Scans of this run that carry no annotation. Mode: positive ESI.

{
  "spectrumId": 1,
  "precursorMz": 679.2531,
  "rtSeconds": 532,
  "m_z": [337.107, 338.111, 365.136, 366.139],
  "y": [29, 8, 100, 23]
}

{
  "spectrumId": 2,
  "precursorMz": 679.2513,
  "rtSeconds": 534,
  "m_z": [337.105, 338.107, 365.137, 366.140, 367.135],
  "y": [38, 10, 100, 20, 5]
}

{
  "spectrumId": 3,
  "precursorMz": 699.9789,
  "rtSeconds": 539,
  "m_z": [117.091, 337.108, 338.108, 699.975],
  "y": [11, 15, 6, 100]
}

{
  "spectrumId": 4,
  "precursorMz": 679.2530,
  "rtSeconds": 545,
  "m_z": [100.111, 337.105, 338.110, 364.354, 365.136, 366.138, 367.139, 381.385, 382.388, 645.628, 646.628, 677.413],
  "y": [5, 43, 9, 4, 100, 23, 4, 22, 8, 24, 7, 3]
}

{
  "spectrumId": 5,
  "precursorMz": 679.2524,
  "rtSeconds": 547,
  "m_z": [337.105, 338.106, 364.358, 365.137, 366.138, 367.146, 381.384, 382.389, 645.632, 646.630, 663.632, 677.407],
  "y": [56, 8, 8, 100, 18, 3, 23, 6, 26, 8, 3, 5]
}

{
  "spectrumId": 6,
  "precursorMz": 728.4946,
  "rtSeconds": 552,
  "m_z": [233.171, 337.106, 725.497, 725.831, 726.162, 726.497, 726.835, 728.498],
  "y": [6, 8, 42, 39, 37, 30, 9, 100]
}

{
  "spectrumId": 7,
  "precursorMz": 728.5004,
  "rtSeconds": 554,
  "m_z": [117.090, 337.105, 725.494, 725.836, 726.161, 726.499, 726.848, 728.497],
  "y": [8, 17, 60, 60, 38, 12, 9, 100]
}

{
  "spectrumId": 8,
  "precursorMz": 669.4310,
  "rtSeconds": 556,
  "m_z": [311.288, 337.103, 646.429, 646.924, 667.401, 669.430],
  "y": [5, 7, 11, 5, 15, 100]
}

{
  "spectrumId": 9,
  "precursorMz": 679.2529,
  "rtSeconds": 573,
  "m_z": [190.903, 337.102, 338.105, 365.136, 366.142, 367.145, 677.404],
  "y": [4, 34, 13, 100, 22, 5, 7]
}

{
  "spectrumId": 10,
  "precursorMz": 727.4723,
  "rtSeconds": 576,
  "m_z": [87.044, 108.087, 115.076, 137.111, 166.129, 704.463, 725.496, 725.828, 727.471],
  "y": [6, 15, 6, 6, 9, 5, 19, 40, 100]
}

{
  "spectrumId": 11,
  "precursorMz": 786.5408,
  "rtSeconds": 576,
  "m_z": [337.106, 786.541],
  "y": [4, 100]
}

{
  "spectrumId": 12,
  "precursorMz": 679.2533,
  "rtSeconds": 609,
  "m_z": [190.903, 288.877, 337.106, 338.104, 365.135, 366.135, 677.367, 677.413],
  "y": [6, 8, 37, 13, 100, 28, 5, 7]
}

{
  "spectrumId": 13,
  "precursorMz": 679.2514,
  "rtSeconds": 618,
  "m_z": [337.105, 338.105, 365.135, 366.140, 677.408],
  "y": [52, 11, 100, 28, 16]
}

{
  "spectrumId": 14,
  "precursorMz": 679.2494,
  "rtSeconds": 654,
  "m_z": [288.879, 290.872, 337.104, 338.106, 365.138, 366.139, 584.939, 677.408],
  "y": [9, 9, 46, 13, 100, 33, 5, 20]
}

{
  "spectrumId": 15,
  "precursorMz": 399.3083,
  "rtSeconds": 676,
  "m_z": [115.964, 116.971, 133.973, 191.145, 352.676, 353.182, 399.311],
  "y": [7, 6, 5, 7, 22, 6, 100]
}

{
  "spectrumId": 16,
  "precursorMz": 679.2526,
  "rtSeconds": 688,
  "m_z": [270.871, 290.875, 337.106, 338.111, 365.136, 366.143, 677.421],
  "y": [5, 4, 48, 9, 100, 22, 9]
}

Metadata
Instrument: maXis
Method: C18 RP-UPLC maXis Impact positive mode
Run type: blank
